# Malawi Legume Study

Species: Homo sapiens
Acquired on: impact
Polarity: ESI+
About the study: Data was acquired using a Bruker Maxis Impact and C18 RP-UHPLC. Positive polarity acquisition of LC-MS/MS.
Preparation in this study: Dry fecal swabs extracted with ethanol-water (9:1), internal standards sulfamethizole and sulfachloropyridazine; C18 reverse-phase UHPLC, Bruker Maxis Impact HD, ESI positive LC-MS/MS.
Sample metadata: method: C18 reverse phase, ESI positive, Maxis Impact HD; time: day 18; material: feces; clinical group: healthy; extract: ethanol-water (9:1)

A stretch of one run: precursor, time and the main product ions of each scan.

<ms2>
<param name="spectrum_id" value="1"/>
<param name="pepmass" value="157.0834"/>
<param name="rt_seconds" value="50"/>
<moz>106.995 114.971 116.985 123.024 125.002 125.953 135.943 142.980 149.030 153.022 157.084</moz>
<h>12 6 7 7 24 5 7 9 6 10 100</h>
</ms2>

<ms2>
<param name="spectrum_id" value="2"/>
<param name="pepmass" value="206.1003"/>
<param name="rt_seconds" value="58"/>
<moz>118.066 132.081 143.073 144.081 146.061 159.092 170.060 188.071 189.075</moz>
<h>5 5 3 6 29 7 4 100 16</h>
</ms2>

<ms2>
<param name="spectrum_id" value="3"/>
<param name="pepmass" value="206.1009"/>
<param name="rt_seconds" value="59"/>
<moz>118.065 132.081 143.073 144.081 146.060 159.092 170.060 188.071 189.075</moz>
<h>9 3 4 8 29 9 5 100 13</h>
</ms2>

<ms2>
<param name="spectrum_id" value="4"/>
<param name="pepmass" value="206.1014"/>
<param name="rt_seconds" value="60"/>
<moz>118.066 132.081 142.066 144.081 146.060 147.063 159.092 170.059 188.071 189.073</moz>
<h>11 7 4 9 40 4 7 5 100 8</h>
</ms2>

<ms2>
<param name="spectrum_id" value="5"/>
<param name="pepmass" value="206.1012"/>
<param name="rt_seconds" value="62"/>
<moz>118.066 132.081 143.074 144.082 146.061 147.064 159.093 170.061 188.071 189.075</moz>
<h>13 7 5 10 39 4 7 6 100 12</h>
</ms2>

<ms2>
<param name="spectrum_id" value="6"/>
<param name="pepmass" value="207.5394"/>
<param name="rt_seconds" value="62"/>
<moz>105.032 114.965 117.072 118.032 118.071 119.067 133.085 134.093 144.067 145.084 146.055 147.062 148.045 156.062 160.093 171.065 184.971 189.074 191.139 192.019 204.970 205.789</moz>
<h>9 5 7 8 14 14 9 10 10 24 20 28 6 6 12 10 12 100 6 11 7 6</h>
</ms2>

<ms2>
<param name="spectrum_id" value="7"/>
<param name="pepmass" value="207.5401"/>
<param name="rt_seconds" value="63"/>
<moz>105.036 119.071 120.077 133.079 144.078 145.090 146.062 147.063 148.066 148.966 150.017 154.032 159.091 160.096 162.001 168.018 171.064 188.073 189.074 190.075 195.984</moz>
<h>10 27 10 5 11 8 22 39 7 5 11 9 7 14 11 9 8 9 100 32 7</h>
</ms2>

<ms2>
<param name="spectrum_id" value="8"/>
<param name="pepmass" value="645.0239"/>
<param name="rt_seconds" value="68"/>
<moz>186.029 202.043 274.091 277.726 292.939 305.931 353.055 355.908 365.104 373.397 403.988 417.976 442.304 449.891 469.974 497.097 498.970 502.388 523.990 589.087 621.982</moz>
<h>61 42 58 66 50 50 47 45 58 84 47 95 53 74 76 47 68 100 63 74 50</h>
</ms2>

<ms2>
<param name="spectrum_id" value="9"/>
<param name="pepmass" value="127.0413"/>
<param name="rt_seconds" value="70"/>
<moz>84.959 102.968 108.045 120.978 127.038</moz>
<h>32 10 4 8 100</h>
</ms2>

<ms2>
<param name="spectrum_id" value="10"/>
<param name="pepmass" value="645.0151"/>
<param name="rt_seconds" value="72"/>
<moz>125.036 217.084 337.213 348.967 379.975 405.350 414.924 414.989 461.879 462.042 464.917 496.894 500.832 511.932 519.351 528.561 531.312 552.645 560.399 562.881 571.022 645.007</moz>
<h>37 43 33 35 35 40 32 55 52 80 30 40 45 47 30 42 40 48 37 38 38 100</h>
</ms2>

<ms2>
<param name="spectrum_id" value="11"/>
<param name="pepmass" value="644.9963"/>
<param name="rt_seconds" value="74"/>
<moz>111.039 125.029 192.889 198.001 204.048 225.910 288.926 322.936 352.840 366.939 396.822 398.297 444.512 447.183 464.907 471.566 482.474 502.859 547.231 571.883 613.566 622.042</moz>
<h>81 70 68 73 62 84 59 59 65 89 73 73 59 70 65 100 68 62 76 65 89 73</h>
</ms2>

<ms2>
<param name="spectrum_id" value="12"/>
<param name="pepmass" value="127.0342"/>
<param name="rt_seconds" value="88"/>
<moz>84.957 85.965 102.970 120.983</moz>
<h>100 36 80 30</h>
</ms2>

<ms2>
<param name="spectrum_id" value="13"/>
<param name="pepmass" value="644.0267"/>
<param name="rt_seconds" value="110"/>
<moz>132.143 236.050 366.387 401.731 437.696 464.541 466.733 470.037 475.408 485.340 494.524 505.349 507.390 519.024 530.015 549.203 559.250 571.489 596.942 615.030</moz>
<h>59 56 49 87 64 56 67 46 95 62 92 95 54 67 67 49 100 77 67 49</h>
</ms2>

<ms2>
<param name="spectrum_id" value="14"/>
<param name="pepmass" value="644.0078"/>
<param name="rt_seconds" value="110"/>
<moz>75.045 169.059 186.056 204.088 284.741 287.971 314.099 352.919 392.775 447.661 452.231 471.784 509.507 517.856 518.169 552.881 575.755 589.345 604.880 606.032 640.992 644.015</moz>
<h>6 6 7 7 8 8 8 6 8 8 7 8 5 7 11 6 6 6 8 10 7 100</h>
</ms2>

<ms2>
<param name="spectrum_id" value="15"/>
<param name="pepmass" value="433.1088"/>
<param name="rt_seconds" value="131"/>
<moz>107.050 108.050 122.027 124.022 129.055 130.061 181.012 191.129 217.064 253.103 258.922 268.084 270.105 274.938 284.028 313.162 313.195 315.928 327.059 355.726 368.154 433.106</moz>
<h>100 23 40 11 15 11 27 10 10 20 10 11 11 10 12 14 11 12 21 15 10 46</h>
</ms2>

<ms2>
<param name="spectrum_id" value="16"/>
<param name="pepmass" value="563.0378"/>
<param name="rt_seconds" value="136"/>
<moz>170.015 271.037 292.970 293.014 294.015 294.971 295.008 311.025</moz>
<h>3 6 4 100 11 3 13 11</h>
</ms2>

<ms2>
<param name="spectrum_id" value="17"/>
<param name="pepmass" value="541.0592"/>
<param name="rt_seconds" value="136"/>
<moz>108.050 130.937 156.012 214.031 226.938 269.115 271.033 272.036 273.028 299.009 345.009 392.116 410.029 410.060 411.471 426.899 437.012 447.252 460.492 470.181 473.006 524.259</moz>
<h>5 4 51 4 4 5 100 6 13 5 4 4 5 5 6 4 4 6 4 4 5 5</h>
</ms2>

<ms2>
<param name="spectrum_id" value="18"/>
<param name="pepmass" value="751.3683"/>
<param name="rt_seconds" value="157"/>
<moz>126.058 138.055 144.071 145.045 168.067 181.099 186.077 199.107 204.091 205.096 366.106 366.140 367.142 368.135 520.405 545.299 546.305 589.324 590.313 670.344 671.212 751.378</moz>
<h>10 100 10 9 47 9 23 13 59 15 9 88 40 10 9 46 13 13 16 17 9 9</h>
</ms2>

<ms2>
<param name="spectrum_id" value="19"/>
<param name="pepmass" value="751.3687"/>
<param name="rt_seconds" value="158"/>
<moz>126.055 138.055 168.065 181.098 186.076 199.181 204.089 294.181 354.050 357.065 366.140 367.150 426.235 437.385 498.163 545.297 546.287 569.218 589.322 643.856 671.354 731.278</moz>
<h>5 28 23 11 16 6 59 7 5 6 100 18 6 7 5 11 7 6 6 6 7 7</h>
</ms2>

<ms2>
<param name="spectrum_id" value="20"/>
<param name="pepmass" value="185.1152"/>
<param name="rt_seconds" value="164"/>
<moz>84.959 97.992 107.057 110.979 121.086 127.037 136.956 143.996 144.043 144.990 154.035 159.016 159.969 161.037 161.148 161.955 163.940 169.080 177.029 180.018 180.982 185.115</moz>
<h>23 9 9 9 10 6 7 11 7 8 11 11 6 15 6 7 6 6 9 6 8 100</h>
</ms2>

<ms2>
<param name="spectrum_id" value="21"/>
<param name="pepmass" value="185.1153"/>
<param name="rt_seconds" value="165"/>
<moz>91.051 116.001 125.036 139.101 141.980 142.045 142.951 143.961 143.997 149.094 152.021 157.031 160.077 160.125 160.970 163.118 170.001 173.014 181.953 185.116</moz>
<h>4 5 10 5 5 5 5 4 8 5 7 4 4 5 4 8 5 6 10 100</h>
</ms2>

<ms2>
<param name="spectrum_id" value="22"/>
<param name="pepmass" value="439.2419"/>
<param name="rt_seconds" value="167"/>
<moz>91.053 147.042 173.087 204.103 218.114 219.128 236.925 240.928 274.196 275.178 277.176 284.080 292.041 292.208 323.048 323.145 359.146 370.996 406.176 422.186 422.220 439.238</moz>
<h>13 70 12 100 10 11 9 9 21 33 11 9 13 40 11 9 13 10 9 9 9 40</h>
</ms2>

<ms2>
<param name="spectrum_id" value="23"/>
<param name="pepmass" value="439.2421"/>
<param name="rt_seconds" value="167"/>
<moz>109.100 119.051 124.004 126.094 147.042 148.048 169.136 176.967 203.112 204.104 205.102 218.119 221.128 274.192 275.179 276.177 292.206 293.211 389.044 397.218 421.222 439.237</moz>
<h>7 10 6 6 49 7 7 7 8 48 10 8 9 9 12 9 100 8 7 6 8 36</h>
</ms2>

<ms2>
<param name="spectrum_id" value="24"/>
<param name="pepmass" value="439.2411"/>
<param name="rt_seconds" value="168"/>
<moz>147.045 160.046 187.020 192.025 204.098 259.049 274.194 275.179 289.088 291.337 292.204 293.205 316.936 318.182 355.231 391.040 394.147 412.017 412.145 414.012 437.261 439.243</moz>
<h>100 11 11 8 44 9 11 27 8 9 65 24 10 11 11 10 9 8 8 10 10 50</h>
</ms2>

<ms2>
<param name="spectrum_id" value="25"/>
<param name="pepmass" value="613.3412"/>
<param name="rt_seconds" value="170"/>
<moz>127.035 245.066 311.000 344.413 346.110 373.238 425.944 439.322 450.948 457.108 481.020 487.790 500.328 505.558 514.041 549.715 555.401 565.350 594.270 605.995 610.188 613.343</moz>
<h>10 8 13 8 8 8 8 13 11 11 8 11 13 10 10 11 11 11 9 9 12 100</h>
</ms2>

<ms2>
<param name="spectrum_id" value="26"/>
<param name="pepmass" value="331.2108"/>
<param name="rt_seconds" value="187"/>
<moz>139.046 149.062 154.943 183.100 191.032 198.977 199.125 214.873 225.099 230.969 244.085 249.068 258.317 285.125 288.902 304.957 309.197 313.211 323.100 324.141 325.938 331.211</moz>
<h>9 33 6 7 6 8 6 6 6 6 6 6 8 7 6 9 6 7 9 7 6 100</h>
</ms2>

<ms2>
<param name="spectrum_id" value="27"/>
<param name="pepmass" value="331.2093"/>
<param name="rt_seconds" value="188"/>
<moz>105.065 127.035 128.073 148.072 149.062 159.086 208.070 223.122 250.949 256.185 260.152 267.172 268.074 274.857 284.231 286.083 302.872 314.149 315.134 329.152 329.195 331.210</moz>
<h>3 3 2 3 6 2 3 5 2 3 3 3 4 3 3 3 5 3 3 3 34 100</h>
</ms2>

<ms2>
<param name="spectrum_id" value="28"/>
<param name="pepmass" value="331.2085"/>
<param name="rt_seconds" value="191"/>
<moz>85.010 110.073 117.052 140.062 149.060 167.060 190.045 191.080 195.013 227.192 232.125 251.028 255.201 269.111 284.119 289.973 290.105 303.042 306.969 315.926 329.198 331.210</moz>
<h>2 2 2 2 6 2 2 3 2 2 2 3 3 3 2 2 2 2 2 2 14 100</h>
</ms2>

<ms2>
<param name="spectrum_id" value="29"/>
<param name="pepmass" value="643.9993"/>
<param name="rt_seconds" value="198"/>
<moz>128.072 273.137 317.003 415.199 416.072 448.059 470.999 491.410 508.843 533.568 546.516 552.872 554.697 570.786 573.661 579.597 584.999 590.606 593.080 604.763 633.333 638.168</moz>
<h>38 54 40 38 41 38 35 35 45 35 35 36 39 42 34 41 35 51 100 34 59 35</h>
</ms2>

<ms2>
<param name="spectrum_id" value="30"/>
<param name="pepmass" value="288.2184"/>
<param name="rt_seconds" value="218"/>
<moz>85.028 127.110 137.963 155.144 163.003 166.095 170.886 177.042 183.055 204.016 225.028 229.123 231.039 237.945 245.099 246.140 246.995 248.024 249.050 273.059 281.996 288.223</moz>
<h>33 16 8 9 10 10 6 11 6 10 8 17 11 11 7 9 7 8 7 9 11 100</h>
</ms2>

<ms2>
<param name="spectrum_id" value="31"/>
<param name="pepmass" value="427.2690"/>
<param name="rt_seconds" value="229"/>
<moz>133.099 162.111 186.966 239.929 243.978 253.137 279.950 284.918 296.106 298.993 301.952 302.929 309.064 319.184 335.117 349.663 353.018 362.923 371.954 389.176 398.787 427.271</moz>
<h>8 9 8 9 8 9 9 8 20 9 10 9 9 8 15 8 10 8 9 9 8 100</h>
</ms2>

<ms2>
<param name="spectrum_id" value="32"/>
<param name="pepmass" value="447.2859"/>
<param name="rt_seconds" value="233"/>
<moz>137.020 145.026 172.005 177.056 190.078 217.146 224.940 225.014 290.099 308.929 342.934 353.000 355.109 361.670 361.932 385.981 400.259 403.441 409.224 418.184 445.272 447.291</moz>
<h>7 5 5 5 5 6 5 5 6 5 8 5 5 11 5 6 5 6 5 5 9 100</h>
</ms2>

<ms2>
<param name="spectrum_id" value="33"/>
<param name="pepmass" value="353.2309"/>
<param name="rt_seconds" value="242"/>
<moz>98.974 106.121 111.077 121.074 131.080 147.117 204.030 204.999 213.157 249.131 253.199 265.071 282.947 292.920 299.222 318.859 319.139 323.118 338.008 351.162 351.232 353.231</moz>
<h>3 6 2 3 2 7 3 2 5 3 3 4 3 2 4 4 3 3 2 4 6 100</h>
</ms2>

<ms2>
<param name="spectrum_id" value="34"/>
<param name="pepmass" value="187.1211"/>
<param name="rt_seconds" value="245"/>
<moz>84.048 95.084 118.981 123.087 124.080 128.949 129.060 145.011 146.014 154.077 166.067 168.063 181.951 187.124</moz>
<h>6 6 5 5 12 4 8 9 6 7 7 6 21 100</h>
</ms2>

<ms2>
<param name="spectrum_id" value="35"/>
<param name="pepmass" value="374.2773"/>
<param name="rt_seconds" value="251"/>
<moz>91.055 111.045 133.103 135.119 138.101 159.120 161.133 199.149 207.140 221.131 228.157 235.180 261.180 266.888 287.207 296.079 329.995 334.175 340.119 351.019 355.262 356.271</moz>
<h>9 10 26 15 10 15 14 10 11 11 13 11 11 9 12 10 11 9 9 10 100 20</h>
</ms2>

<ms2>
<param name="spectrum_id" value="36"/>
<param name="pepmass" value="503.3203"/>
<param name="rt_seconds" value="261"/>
<moz>135.117 142.939 164.921 195.024 217.946 243.035 284.093 288.009 351.970 371.183 375.083 393.180 397.046 405.178 438.473 439.678 444.500 453.025 457.979 470.345 495.120 503.319</moz>
<h>9 7 9 9 7 11 8 8 13 9 9 9 7 10 9 8 10 7 10 8 8 100</h>
</ms2>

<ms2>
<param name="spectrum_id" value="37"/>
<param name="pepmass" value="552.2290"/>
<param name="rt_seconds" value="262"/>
<moz>210.110 266.097 273.142 395.229 396.230 413.182 413.238 414.236 431.243 433.243 437.040 443.278 474.680 493.197 494.200 511.198 512.190 529.102 529.165 529.217 530.222 531.210</moz>
<h>9 9 9 22 13 16 64 13 38 12 10 9 9 19 12 48 10 13 14 100 43 15</h>
</ms2>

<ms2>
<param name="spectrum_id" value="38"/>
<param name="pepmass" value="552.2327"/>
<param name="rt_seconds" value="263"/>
<moz>251.097 349.058 395.223 407.316 413.235 414.239 429.122 431.243 450.271 493.183 494.191 506.810 511.206 511.571 513.189 519.499 529.214 530.217 531.206 536.628 547.221 552.235</moz>
<h>10 11 16 6 42 13 8 28 12 17 8 6 29 6 8 7 100 35 12 6 13 9</h>
</ms2>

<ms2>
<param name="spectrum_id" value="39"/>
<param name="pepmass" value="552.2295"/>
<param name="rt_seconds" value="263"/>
<moz>111.076 136.084 154.991 172.942 237.967 395.228 412.215 413.202 413.241 414.154 414.241 431.249 433.248 493.200 494.195 505.053 511.205 512.193 529.214 530.217 531.214 547.205</moz>
<h>7 6 8 8 7 26 7 6 45 7 20 28 10 28 14 7 25 6 100 26 16 8</h>
</ms2>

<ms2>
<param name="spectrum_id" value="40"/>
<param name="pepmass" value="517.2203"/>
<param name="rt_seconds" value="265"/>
<moz>123.042 136.923 140.063 142.939 160.948 183.029 226.160 233.106 251.074 309.022 311.176 370.934 374.280 397.458 400.203 418.836 420.892 437.117 443.693 459.358 495.337 517.225</moz>
<h>9 8 8 100 13 9 12 10 10 12 8 12 11 9 9 12 13 9 9 10 10 66</h>
</ms2>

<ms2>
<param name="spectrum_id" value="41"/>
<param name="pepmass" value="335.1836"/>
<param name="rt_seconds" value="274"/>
<moz>95.088 109.104 166.064 173.971 183.153 204.114 207.017 209.133 217.129 221.119 237.029 242.101 290.912 293.113 301.217 307.131 316.205 316.355 323.913 333.131 333.207 335.185</moz>
<h>4 4 3 4 4 7 4 7 4 4 4 5 4 4 4 5 5 4 3 5 5 100</h>
</ms2>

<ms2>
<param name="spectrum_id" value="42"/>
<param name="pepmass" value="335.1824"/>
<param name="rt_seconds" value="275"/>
<moz>81.071 143.074 145.015 149.059 152.955 239.155 250.937 251.005 251.113 259.075 265.208 266.104 273.853 279.266 297.138 305.900 308.985 314.073 316.068 316.188 329.681 335.185</moz>
<h>13 13 11 11 13 22 17 13 12 13 16 15 13 15 17 12 12 14 13 12 21 100</h>
</ms2>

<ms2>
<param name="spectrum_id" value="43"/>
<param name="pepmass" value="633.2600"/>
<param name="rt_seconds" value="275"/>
<moz>131.030 164.155 188.070 211.088 225.103 227.123 241.126 246.922 255.114 269.105 282.110 292.940 299.142 300.114 301.130 321.884 333.144 411.400 430.157 459.341 501.328 633.258</moz>
<h>4 4 6 8 4 5 5 4 6 5 4 5 38 6 7 4 6 4 5 24 4 100</h>
</ms2>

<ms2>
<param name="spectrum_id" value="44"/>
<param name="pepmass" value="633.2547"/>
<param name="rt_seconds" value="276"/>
<moz>95.086 186.031 199.024 201.049 205.093 215.183 227.115 229.105 255.117 271.110 284.119 285.120 289.118 299.140 300.146 327.137 363.134 383.340 384.335 459.345 595.254 633.261</moz>
<h>8 8 11 8 9 11 8 11 8 10 8 10 10 66 11 18 16 27 8 52 10 100</h>
</ms2>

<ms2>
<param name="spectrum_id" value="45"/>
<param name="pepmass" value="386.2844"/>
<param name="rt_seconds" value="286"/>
<moz>85.029 95.086 97.107 107.085 109.064 110.105 144.103 165.162 183.174 184.174 193.988 195.139 199.060 201.152 232.117 292.025 293.017 296.984 311.118 368.192 379.023 384.093</moz>
<h>100 72 74 40 52 49 43 68 63 38 37 42 35 43 37 40 48 37 37 62 46 38</h>
</ms2>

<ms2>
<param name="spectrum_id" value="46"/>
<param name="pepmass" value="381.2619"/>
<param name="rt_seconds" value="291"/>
<moz>109.102 131.840 132.029 187.022 214.051 236.132 252.007 263.139 271.040 276.969 279.293 286.894 289.113 301.022 307.224 318.244 321.109 323.079 359.018 368.142 368.718 381.263</moz>
<h>14 9 9 8 8 9 10 7 10 11 11 10 8 14 13 10 9 8 8 10 10 100</h>
</ms2>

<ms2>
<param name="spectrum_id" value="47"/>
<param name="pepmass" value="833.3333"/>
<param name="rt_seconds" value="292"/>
<moz>145.052 173.011 191.025 238.020 261.029 272.075 279.037 321.049 323.083 326.072 338.412 344.090 368.338 506.141 585.125 624.619 644.306 654.352 709.221 737.026 747.021 833.333</moz>
<h>15 9 10 9 13 9 30 18 10 9 9 19 8 13 10 9 19 10 9 8 9 100</h>
</ms2>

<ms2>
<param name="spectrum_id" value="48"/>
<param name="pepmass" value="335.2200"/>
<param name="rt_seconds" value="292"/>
<moz>127.999 173.011 192.998 211.118 217.089 223.947 225.130 243.959 268.994 275.062 280.909 281.226 284.996 285.843 292.955 293.079 294.896 299.156 304.077 324.656 329.806 333.208</moz>
<h>41 38 50 36 36 34 40 48 52 36 65 41 50 45 34 41 57 45 52 53 43 100</h>
</ms2>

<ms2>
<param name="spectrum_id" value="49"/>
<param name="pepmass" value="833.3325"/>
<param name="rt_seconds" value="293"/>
<moz>138.057 154.009 179.034 279.044 306.183 312.030 326.894 329.870 359.850 382.080 423.086 425.106 428.194 506.146 558.938 590.268 597.177 673.227 711.579 749.729 771.745 833.334</moz>
<h>17 11 11 15 13 12 11 10 11 10 18 12 18 15 14 16 10 12 11 11 10 100</h>
</ms2>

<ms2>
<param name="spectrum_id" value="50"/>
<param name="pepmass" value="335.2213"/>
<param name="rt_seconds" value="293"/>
<moz>135.080 173.031 180.064 182.886 189.128 196.984 206.901 214.884 223.852 231.918 237.005 238.972 252.855 269.137 281.265 295.005 304.163 306.029 315.085 319.230 333.190 335.223</moz>
<h>10 10 9 10 15 15 11 13 12 10 10 12 10 20 10 21 14 13 13 19 23 100</h>
</ms2>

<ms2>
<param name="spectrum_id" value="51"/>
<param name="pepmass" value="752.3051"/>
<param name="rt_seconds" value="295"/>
<moz>85.024 145.046 159.002 254.998 263.056 275.148 279.043 292.107 363.045 364.956 423.076 425.080 426.130 428.198 592.266 619.043 647.781 658.720 689.773 711.009 722.031 752.303</moz>
<h>14 13 8 9 10 9 9 13 11 9 9 9 10 25 9 11 9 8 9 11 10 100</h>
</ms2>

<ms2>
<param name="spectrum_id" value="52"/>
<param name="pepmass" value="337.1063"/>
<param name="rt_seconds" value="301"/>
<moz>85.031 105.034 120.081 121.032 135.081 149.017 177.034 207.142 237.110 249.116 249.183 271.882 284.080 293.136 301.126 301.221 313.209 319.039 335.182 335.223 335.255 337.108</moz>
<h>4 4 5 6 4 4 5 5 4 4 6 4 4 4 6 3 3 4 5 18 5 100</h>
</ms2>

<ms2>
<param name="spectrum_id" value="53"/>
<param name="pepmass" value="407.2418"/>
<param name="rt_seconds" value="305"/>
<moz>93.070 144.101 169.048 179.113 184.077 201.082 211.126 233.110 245.229 250.100 258.064 281.922 304.944 319.100 333.352 358.681 367.094 380.285 382.385 400.198 405.262 407.246</moz>
<h>6 7 6 6 7 7 8 7 7 6 6 7 7 6 9 6 8 7 6 7 7 100</h>
</ms2>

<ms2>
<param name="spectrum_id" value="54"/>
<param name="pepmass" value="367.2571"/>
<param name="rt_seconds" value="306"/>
<moz>85.029 119.084 123.113 137.097 145.050 145.103 177.125 218.025 227.075 259.240 275.206 281.227 287.054 293.217 297.907 307.190 335.977 343.013 345.665 357.240 365.138 365.189</moz>
<h>100 16 14 18 16 13 14 17 18 15 16 16 15 44 16 15 19 16 15 16 33 17</h>
</ms2>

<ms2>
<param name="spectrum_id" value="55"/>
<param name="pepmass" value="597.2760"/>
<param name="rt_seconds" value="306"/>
<moz>120.078 196.967 269.122 297.126 298.117 311.140 323.104 342.170 342.283 342.314 353.182 353.762 383.164 406.206 487.138 508.573 514.999 520.747 532.409 533.446 583.332 597.274</moz>
<h>10 8 13 26 13 24 8 7 7 7 7 8 7 8 7 7 10 10 9 7 7 100</h>
</ms2>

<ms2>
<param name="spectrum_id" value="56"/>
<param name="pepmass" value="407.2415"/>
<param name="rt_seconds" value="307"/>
<moz>81.033 100.078 162.998 175.122 189.090 191.021 192.996 194.909 195.121 231.806 237.041 255.137 265.054 289.088 330.020 341.251 359.000 361.075 365.103 366.266 369.083 407.243</moz>
<h>7 7 9 8 7 7 6 7 8 10 7 7 12 8 9 10 6 7 8 11 6 100</h>
</ms2>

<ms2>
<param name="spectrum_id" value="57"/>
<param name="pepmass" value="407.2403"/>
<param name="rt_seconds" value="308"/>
<moz>190.960 203.101 208.044 214.968 226.050 248.821 258.084 263.995 268.948 269.045 305.179 321.027 345.013 358.077 366.879 383.269 383.345 403.682 404.164 405.165 405.195 407.242</moz>
<h>6 6 7 8 5 5 7 11 6 6 6 9 6 6 7 6 5 6 8 6 6 100</h>
</ms2>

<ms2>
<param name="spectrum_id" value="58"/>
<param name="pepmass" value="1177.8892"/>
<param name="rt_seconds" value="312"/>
<moz>149.137 207.137 247.171 275.204 289.220 310.218 357.203 357.281 358.282 359.286 375.291 376.289 667.246 749.734 784.039 785.481 785.595 786.526 786.602 787.609 979.651 1159.912</moz>
<h>5 5 4 7 6 4 6 100 38 5 15 5 4 4 4 5 59 7 22 11 4 4</h>
</ms2>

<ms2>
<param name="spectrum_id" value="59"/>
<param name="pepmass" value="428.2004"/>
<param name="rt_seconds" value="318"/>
<moz>115.075 200.044 205.004 218.029 224.935 251.199 257.234 263.065 270.122 291.041 308.957 314.300 320.117 347.183 348.945 352.182 387.865 391.373 405.692 408.272 426.278 428.199</moz>
<h>8 8 7 9 8 8 8 11 10 9 8 8 10 27 11 8 8 9 9 11 19 100</h>
</ms2>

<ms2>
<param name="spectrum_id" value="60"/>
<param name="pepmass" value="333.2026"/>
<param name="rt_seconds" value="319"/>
<moz>106.062 112.049 149.061 154.017 159.074 170.894 196.864 198.973 226.066 227.115 264.971 282.080 292.118 295.021 298.188 299.201 331.166 333.204</moz>
<h>6 8 21 8 9 5 6 7 5 10 7 5 10 6 5 7 6 100</h>
</ms2>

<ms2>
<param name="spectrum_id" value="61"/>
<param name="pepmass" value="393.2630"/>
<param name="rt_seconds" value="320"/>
<moz>85.086 87.980 89.058 115.960 133.103 136.083 166.092 188.020 189.129 197.031 253.086 303.985 304.274 317.062 335.204 337.117 349.226 365.156 372.780 375.086 389.259 393.261</moz>
<h>5 5 4 4 4 4 4 3 4 3 4 4 4 4 4 4 4 3 4 4 3 100</h>
</ms2>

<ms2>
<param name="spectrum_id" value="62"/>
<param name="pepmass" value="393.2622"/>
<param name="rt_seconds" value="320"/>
<moz>149.015 151.978 198.946 224.041 231.144 233.036 247.127 252.790 253.046 255.210 266.330 271.120 294.693 307.073 309.170 319.168 320.999 335.176 355.188 365.030 373.246 393.264</moz>
<h>5 4 5 6 5 6 4 4 8 5 6 5 6 5 4 5 6 6 7 5 6 100</h>
</ms2>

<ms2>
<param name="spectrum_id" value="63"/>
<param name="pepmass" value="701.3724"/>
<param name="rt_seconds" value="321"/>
<moz>135.003 156.928 184.076 275.044 300.150 335.159 349.177 365.101 393.295 437.171 473.049 483.083 488.900 539.322 553.221 572.444 579.979 598.573 635.551 644.008 698.367 701.375</moz>
<h>3 3 7 2 3 2 3 3 3 3 3 2 3 12 3 3 3 3 3 8 5 100</h>
</ms2>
